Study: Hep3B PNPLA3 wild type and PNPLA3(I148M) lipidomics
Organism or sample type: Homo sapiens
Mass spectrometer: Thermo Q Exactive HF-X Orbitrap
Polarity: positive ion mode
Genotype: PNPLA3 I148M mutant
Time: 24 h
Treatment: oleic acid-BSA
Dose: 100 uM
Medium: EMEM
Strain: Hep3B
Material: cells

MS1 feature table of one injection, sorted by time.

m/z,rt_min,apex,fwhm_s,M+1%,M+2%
1847.6021,20.46,3.3e6,7,147,-
369.3509,20.46,2.7e6,5,-,-
313.3205,20.46,2.4e6,5,-,-
222.1959,20.46,1.6e6,5,-,-
1778.5294,20.46,1.6e6,5,-,-
1750.5066,20.47,1.4e6,5,-,-
918.8104,20.49,5.1e6,5,63,-
1795.5695,20.49,4.8e6,5,117,-
1821.5848,20.49,4.3e6,7,121,-
883.7153,20.49,3.5e6,5,-,-
1826.6108,20.49,3.4e6,12,-,-
1738.5101,20.49,2.1e6,4,171,-
1712.4930,20.49,2.0e6,4,-,-
215.6978,20.49,1.7e6,5,-,-
215.6924,20.49,1.7e6,5,-,-
592.5367,20.49,1.6e6,8,-,-
215.9435,20.49,1.4e6,4,-,-
1802.5359,20.49,1.3e6,6,140,-
653.5494,20.50,6.5e6,5,41,-
699.6028,20.50,3.3e6,20,-,-
617.5488,20.50,1.5e6,7,-,-
841.7252,20.52,6.5e6,5,55,-
665.5972,20.52,4.4e6,22,-,-
1655.5059,20.52,4.2e6,4,113,-
955.7760,20.52,4.1e6,8,71,-
1770.5625,20.52,3.5e6,5,-,-
992.8599,20.52,2.7e6,14,-,-
551.5027,20.53,4.2e6,6,-,-
1885.6169,20.53,3.7e6,8,108,-
1859.6048,20.53,3.6e6,5,126,-
963.9052,20.53,1.9e6,10,-,-
668.6154,20.53,1.8e6,17,-,-
971.7467,20.53,1.7e6,4,-,-
1825.6068,20.55,6.1e6,10,-,-
657.5921,20.55,3.6e6,22,57,-
729.6539,20.55,1.5e6,18,-,-
663.6386,20.55,9.5e5,6,-,-
703.6247,20.56,5.9e6,21,-,-
1849.6178,20.56,4.7e6,6,141,93
969.9610,20.56,4.4e6,4,-,-
665.6541,20.56,3.7e6,22,-,-
244.7146,20.56,2.1e6,5,-,-
999.7768,20.58,6.5e6,5,79,33
1020.8906,20.58,3.5e6,5,74,-
1019.8766,20.58,2.7e6,4,-,-
687.6302,20.58,2.5e6,22,-,-
1875.6328,20.58,2.4e6,5,146,109
244.7071,20.58,2.3e6,5,-,-
274.2736,20.58,2.3e6,19,-,-
614.4832,20.58,2.0e6,16,-,-
482.4046,20.58,1.2e6,8,-,-
701.6539,20.58,9.9e5,6,-,-
244.9583,20.59,1.6e6,5,-,-
1008.8570,20.61,5.6e6,5,67,-
935.8046,20.61,5.4e6,5,88,-
973.7619,20.61,5.2e6,4,57,-
961.4902,20.61,2.1e6,9,-,-
718.6456,20.61,2.0e6,22,-,-
944.2894,20.61,2.0e6,9,-,-
238.2036,20.61,2.0e6,10,-,-
1863.6232,20.62,7.0e6,9,110,64
666.6009,20.62,2.6e6,19,-,-
993.8604,20.62,1.9e6,10,-,-
238.2101,20.62,1.6e6,9,-,-
966.8484,20.64,6.5e6,4,74,-
923.7450,20.64,5.9e6,5,-,-
631.5661,20.64,2.7e6,5,-,-
663.4533,20.64,1.7e6,20,-,-
1601.4092,20.65,7.1e6,4,-,-
824.7688,20.65,4.2e6,5,-,-
526.4305,20.65,1.7e6,14,-,-
885.7898,20.67,7.5e6,5,51,51
958.8404,20.67,7.1e6,7,59,-
1794.5632,20.67,4.8e6,4,-,-
225.9569,20.67,3.3e6,7,-,-
225.6995,20.68,5.6e6,8,-,-
225.7064,20.68,5.2e6,8,-,-
943.8443,20.68,4.9e6,7,93,-
903.3330,20.70,6.1e6,4,-,-
1785.5852,20.70,6.1e6,5,143,-
902.5897,20.70,4.1e6,4,-,-
225.8277,20.70,2.5e6,4,-,-
896.9165,20.70,2.5e6,4,-,-
895.9243,20.71,7.0e6,7,-,-
911.8208,20.71,6.5e6,7,36,-
225.9505,20.71,3.4e6,10,-,-
302.7930,20.71,3.1e6,14,-,-
884.4446,20.73,7.2e6,5,-,-
869.2555,20.74,7.3e6,5,-,-
219.1961,20.74,3.3e6,6,-,-
870.2474,20.76,4.3e6,5,-,-
876.3196,20.76,3.7e6,4,-,-
219.2021,20.76,3.0e6,5,-,-
858.0897,20.76,2.7e6,4,-,-
631.5641,20.77,4.3e6,8,-,-
632.5687,20.77,3.3e6,4,-,-
933.8318,20.77,2.8e6,8,-,-
212.6976,20.77,2.1e6,4,-,-
1715.5118,20.79,3.1e6,5,-,-
1056.8945,20.79,3.1e6,4,-,-
212.6924,20.79,1.8e6,5,-,-
575.5026,20.80,6.4e6,8,49,-
606.5536,20.80,6.2e6,6,-,-
523.4721,20.80,4.6e6,4,-,-
1741.5240,20.80,3.1e6,5,-,-
829.7238,20.82,7.1e6,4,41,-
601.5188,20.82,5.5e6,7,54,-
1030.8807,20.82,5.1e6,9,70,-
938.8190,20.82,2.8e6,8,-,-
923.7458,20.82,2.6e6,5,-,-
881.8018,20.82,1.4e6,4,-,-
1839.6314,20.83,6.1e6,9,-,-
1723.5682,20.83,4.0e6,6,157,88
580.5364,20.83,3.7e6,5,-,-
1697.5555,20.83,3.4e6,5,135,71
274.2737,20.83,3.0e6,10,-,-
313.3209,20.83,1.9e6,23,-,-
383.3301,20.83,1.9e6,4,-,-
1749.5858,20.85,6.4e6,4,115,69
614.4830,20.85,2.0e6,17,-,-
584.4725,20.85,1.2e6,5,-,-
657.5925,20.86,3.5e6,58,-,-
702.6503,20.86,2.4e6,55,-,-
961.8096,20.86,1.6e6,6,-,-
867.8100,20.88,6.9e6,4,-,-
1865.6498,20.88,4.7e6,6,134,82
963.8361,20.88,3.7e6,4,83,-
949.7612,20.88,1.9e6,8,-,-
1944.6979,20.89,6.2e6,4,-,-
681.5811,20.89,6.1e6,4,70,-
1891.6646,20.89,5.6e6,4,122,87
1001.7933,20.89,4.2e6,5,-,-
1036.8886,20.89,3.8e6,4,74,-
1917.6816,20.89,3.5e6,4,146,106
684.6115,20.89,2.2e6,19,-,-
719.6488,20.89,1.7e6,17,-,-
245.2182,20.89,1.3e6,4,-,-
245.2115,20.89,1.2e6,4,-,-
1816.6338,20.91,7.5e6,5,62,-
933.7871,20.91,6.1e6,11,95,24
959.8012,20.91,6.0e6,9,77,-
911.8014,20.91,2.8e6,11,-,-
975.7761,20.91,1.7e6,17,-,-
986.8736,20.91,1.3e6,4,-,-
690.6175,20.92,7.5e6,5,51,-
862.7850,20.92,5.2e6,6,60,-
932.8363,20.92,5.0e6,13,-,-
972.8576,20.92,4.6e6,4,-,-
1363.2027,20.92,3.5e6,4,125,-
945.8567,20.92,3.5e6,6,-,-
937.8205,20.92,2.9e6,5,-,-
655.5657,20.92,2.9e6,9,-,-
937.7616,20.92,2.6e6,6,-,-
917.9416,20.92,2.5e6,5,-,-
627.5339,20.92,2.2e6,7,-,-
570.4571,20.92,1.9e6,20,-,-
701.5826,20.92,1.5e6,13,-,-
1011.8822,20.92,1.3e6,12,-,-
238.7079,20.92,8.6e5,4,-,-
589.5186,20.94,3.0e6,7,-,-
628.4993,20.94,1.5e6,12,-,-
644.4934,20.94,1.3e6,11,-,-
891.9014,20.95,3.0e6,4,-,-
884.0890,20.95,2.3e6,5,-,-
222.6998,20.95,1.9e6,4,-,-
1057.8971,20.95,1.7e6,9,-,-
703.6546,20.95,1.1e6,15,-,-
946.8406,20.97,7.5e6,5,68,-
911.7455,20.97,6.2e6,5,69,31
891.7168,20.97,4.0e6,5,-,-
1769.5578,20.97,3.9e6,4,-,-
883.1008,20.97,2.9e6,5,-,-
898.6345,20.97,2.9e6,5,-,-
899.6522,20.97,2.1e6,4,-,-
222.9510,20.97,1.4e6,4,-,-
890.3367,20.97,1.4e6,4,-,-
222.7063,20.97,1.4e6,4,-,-
1743.5420,20.98,2.6e6,4,-,-
1589.4183,20.98,2.4e6,5,127,72
724.6042,20.98,1.9e6,12,-,-
1415.2339,20.98,1.2e6,4,-,-
708.6028,20.98,1.0e6,6,-,-
663.6393,20.98,1.0e6,8,-,-
920.8248,21.00,5.8e6,4,65,-
563.5029,21.00,4.0e6,8,44,-
1563.4022,21.00,3.5e6,6,121,67
865.9022,21.00,2.3e6,4,-,-
858.4081,21.00,1.3e6,4,-,-
873.2963,21.00,1.2e6,4,-,-
452.3938,21.00,8.7e5,5,-,-
885.7306,21.01,4.0e6,6,72,-
1685.5526,21.01,3.4e6,4,109,-
729.6570,21.01,1.7e6,17,-,-
704.6294,21.01,1.3e6,15,-,-
723.6009,21.03,3.9e6,17,-,-
1062.9043,21.03,2.7e6,4,80,-
1027.8087,21.03,2.6e6,4,64,-
666.6011,21.03,2.4e6,20,-,-
537.4876,21.03,1.9e6,7,-,-
895.8196,21.03,1.8e6,7,-,-
967.8813,21.03,1.6e6,7,-,-
707.6026,21.03,1.5e6,12,-,-
859.7151,21.03,1.4e6,4,-,-
496.4203,21.03,1.2e6,9,-,-
338.3410,21.03,1.1e6,5,-,-
584.4732,21.03,9.0e5,6,-,-
843.7404,21.04,7.5e6,4,49,12
933.7878,21.04,5.8e6,4,70,-
658.5952,21.04,1.9e6,19,-,-
725.6870,21.04,1.7e6,10,-,-
949.7617,21.04,1.6e6,4,-,-
1051.9129,21.04,1.4e6,4,-,-
1866.6498,21.04,1.2e6,4,-,-
760.5827,21.04,1.1e6,5,-,-
282.2788,21.04,1.1e6,5,-,-
1001.7923,21.05,4.8e6,4,65,-
1036.8897,21.05,3.8e6,4,87,-
1943.6953,21.05,1.8e6,4,123,-
1917.6763,21.05,1.7e6,4,-,-
679.5661,21.05,1.3e6,4,-,-
370.3544,21.07,4.4e6,4,-,-
1059.9110,21.07,3.9e6,4,-,-
687.6304,21.07,2.5e6,23,-,-
663.4529,21.07,2.1e6,19,-,-
759.6714,21.07,1.7e6,9,-,-
419.3151,21.07,1.7e6,11,-,-
964.9095,21.07,8.9e5,4,-,-
352.2453,21.07,8.6e5,9,-,-
994.8776,21.08,6.1e6,4,84,40
1893.6781,21.08,5.0e6,4,150,108
659.5976,21.08,1.1e6,5,-,-
971.8784,21.10,4.2e6,7,-,-
683.6568,21.10,1.8e6,20,-,-
384.3253,21.10,1.3e6,8,-,-
972.8923,21.11,4.5e6,5,59,-
232.9649,21.11,2.7e6,5,-,-
639.5814,21.11,1.3e6,4,-,-
204.8471,21.13,6.5e6,4,38,-
913.8199,21.13,5.4e6,5,42,-
940.2274,21.13,5.4e6,4,-,-
205.0701,21.13,5.1e6,4,-,-
923.5849,21.13,4.8e6,4,-,-
204.9647,21.13,4.3e6,4,-,-
232.7072,21.13,4.3e6,6,-,-
232.7143,21.13,4.0e6,6,-,-
204.8533,21.13,3.5e6,4,-,-
232.9581,21.13,2.3e6,5,-,-
526.4308,21.13,1.9e6,24,-,-
302.7890,21.13,1.9e6,8,-,-
214.4624,21.14,4.7e6,6,-,-
202.0681,21.16,5.8e6,5,-,-
201.9566,21.16,4.5e6,5,-,-
202.1797,21.16,3.8e6,5,-,-
1841.6436,21.16,1.8e6,7,171,-
897.9139,21.17,3.7e6,5,-,-
896.9216,21.19,6.2e6,5,-,-
912.8468,21.19,5.8e6,5,-,-
960.8578,21.19,5.7e6,8,73,-
913.8642,21.19,3.9e6,4,-,-
226.2101,21.19,3.9e6,5,-,-
226.2036,21.19,3.3e6,7,-,-
925.7627,21.19,3.1e6,6,91,-
1798.5967,21.19,2.8e6,5,-,-
226.4545,21.19,2.6e6,5,-,-
302.7938,21.19,1.7e6,9,-,-
214.4656,21.20,5.4e6,11,-,-
1528.4051,21.20,3.4e6,8,-,-
1770.5822,21.22,2.4e6,4,136,-
1745.5591,21.23,4.3e6,4,-,-
886.4866,21.23,2.8e6,5,-,-
871.2469,21.23,2.8e6,6,-,-
219.6999,21.23,2.5e6,5,-,-
219.9510,21.23,1.9e6,4,-,-
878.3376,21.23,1.6e6,4,-,-
934.8422,21.25,5.6e6,4,76,-
899.7449,21.25,3.7e6,5,77,-
394.3524,21.25,1.0e6,18,-,-
1501.3842,21.26,6.1e6,6,120,56
1476.3727,21.26,3.3e6,4,-,-
640.6025,21.26,2.7e6,6,-,-
658.5954,21.26,1.9e6,33,-,-
1780.6321,21.26,1.8e6,4,-,-
1529.4095,21.26,1.6e6,6,-,-
629.5515,21.26,1.2e6,5,-,-
713.6552,21.26,9.8e5,16,-,-
873.7304,21.28,4.3e6,4,63,-
909.8311,21.28,3.3e6,4,-,-
217.1045,21.28,1.2e6,15,-,-
902.8172,21.29,5.9e6,20,-,-
981.8651,21.29,4.4e6,5,-,-
936.8062,21.29,2.6e6,5,-,-
704.6301,21.29,1.7e6,225,-,-
951.7747,21.29,1.1e6,5,-,-
600.4676,21.29,9.9e5,30,-,-
994.8788,21.31,5.7e6,6,79,-
1013.8491,21.31,4.6e6,4,90,-
1237.1541,21.31,3.8e6,4,89,38
671.5741,21.31,3.6e6,4,-,-
243.2107,21.31,2.4e6,6,-,-
1859.7207,21.31,2.0e6,4,148,-
259.2418,21.31,1.5e6,7,-,-
287.2730,21.31,1.4e6,6,-,-
1912.7557,21.31,1.4e6,5,-,-
989.8415,21.31,1.2e6,6,-,-
730.6561,21.31,1.2e6,5,-,-
1064.9207,21.31,1.0e6,4,-,-
452.3940,21.31,9.9e5,14,-,-
273.2575,21.31,8.6e5,5,-,-
1211.1399,21.32,7.0e6,4,94,43
391.2837,21.32,1.6e6,5,-,-
215.1793,21.32,1.6e6,5,-,-
1885.7375,21.32,1.5e6,6,153,84
233.2262,21.32,1.5e6,3,-,-
614.5864,21.32,1.5e6,4,-,-
512.4157,21.32,1.0e6,14,-,-
203.1793,21.32,8.4e5,7,-,-
367.2845,21.32,6.8e5,4,-,-
399.2502,21.32,5.6e5,13,-,-
743.6412,21.32,5.1e5,11,-,-
949.8187,21.34,5.2e6,5,68,27
697.5890,21.34,5.0e6,5,60,-
916.8321,21.34,4.6e6,5,58,-
1000.8916,21.34,2.1e6,6,65,-
570.4575,21.34,1.9e6,35,-,-
725.6865,21.34,1.9e6,16,-,-
965.7938,21.34,1.6e6,4,66,-
496.4204,21.34,1.1e6,17,-,-
537.5350,21.34,1.1e6,13,-,-
1020.8975,21.34,1.1e6,8,86,-
1038.9114,21.34,8.9e5,10,-,-
966.8557,21.34,8.6e5,7,-,-
231.0930,21.34,8.5e5,9,-,-
1806.6514,21.34,6.6e5,9,-,-
672.5260,21.34,5.7e5,13,-,-
683.6079,21.35,4.7e6,57,-,-
987.8332,21.35,4.4e6,7,68,-
744.6655,21.35,2.2e6,5,-,-
645.5811,21.35,2.1e6,5,50,-
1003.8098,21.35,1.3e6,5,63,-
1831.6634,21.35,7.6e5,6,-,-
420.3324,21.35,5.7e5,8,-,-
869.8263,21.37,2.0e6,4,-,-
888.8377,21.37,2.0e6,5,70,-
683.6569,21.37,1.5e6,30,-,-
383.3306,21.37,1.3e6,4,-,-
1846.6828,21.37,9.7e5,6,94,-
1910.7164,21.37,8.6e5,6,-,-
725.6081,21.37,7.5e5,15,-,-
911.7490,21.37,5.1e5,6,-,-
1393.2501,21.38,5.3e6,5,99,54
890.8151,21.38,4.1e6,5,58,-
939.7775,21.38,4.0e6,6,75,35
961.8175,21.38,3.5e6,10,61,-
589.5549,21.38,1.8e6,5,50,-
617.5500,21.38,1.4e6,6,-,-
584.4721,21.38,1.1e6,15,-,-
977.7936,21.38,1.0e6,6,-,-
1857.6767,21.38,6.8e5,4,157,-
229.7080,21.38,6.8e5,6,-,-
504.0406,21.38,6.5e5,11,-,-
927.0432,21.38,6.4e5,6,-,-
1883.6890,21.38,6.3e5,5,123,-
862.8219,21.40,7.0e6,5,57,-
942.8478,21.40,4.8e6,5,62,-
1419.2663,21.40,4.6e6,4,94,67
974.8730,21.40,4.0e6,6,69,27
1820.6678,21.40,2.8e6,5,49,-
1619.4645,21.40,2.2e6,6,111,72
1567.4333,21.40,1.1e6,7,120,84
1832.6668,21.40,8.2e5,6,88,-
1059.9118,21.40,6.6e5,10,-,-
279.0933,21.40,6.2e5,6,-,-
875.7881,21.40,5.4e5,6,-,-
285.2422,21.40,5.1e5,12,-,-
619.5656,21.41,6.0e6,6,46,-
1594.4511,21.41,3.1e6,6,56,15
1793.6482,21.41,2.2e6,5,113,59
1593.4473,21.41,1.9e6,7,-,-
760.6722,21.41,1.0e6,15,-,-
400.3206,21.41,5.5e5,11,-,-
226.9513,21.41,5.2e5,9,-,-
723.6016,21.43,6.5e6,14,51,-
591.5341,21.43,4.2e6,8,37,-
563.5392,21.43,2.3e6,6,45,-
1767.6320,21.43,1.6e6,5,114,94
1039.8647,21.43,1.3e6,6,78,-
565.5664,21.43,1.0e6,16,-,-
864.7991,21.43,9.1e5,5,78,-
615.4868,21.43,5.0e5,11,-,-
1060.9259,21.44,5.5e6,5,84,40
948.8571,21.44,5.0e6,4,59,20
836.8059,21.44,4.6e6,5,62,20
913.7614,21.44,3.7e6,5,82,31
885.0833,21.44,1.4e6,5,-,-
900.6844,21.44,1.3e6,3,-,-
1005.8583,21.44,7.9e5,11,-,-
223.2041,21.44,5.6e5,7,-,-
1011.8371,21.44,5.4e5,5,-,-
996.8944,21.46,5.5e6,7,74,-
593.5497,21.46,5.1e6,5,33,-
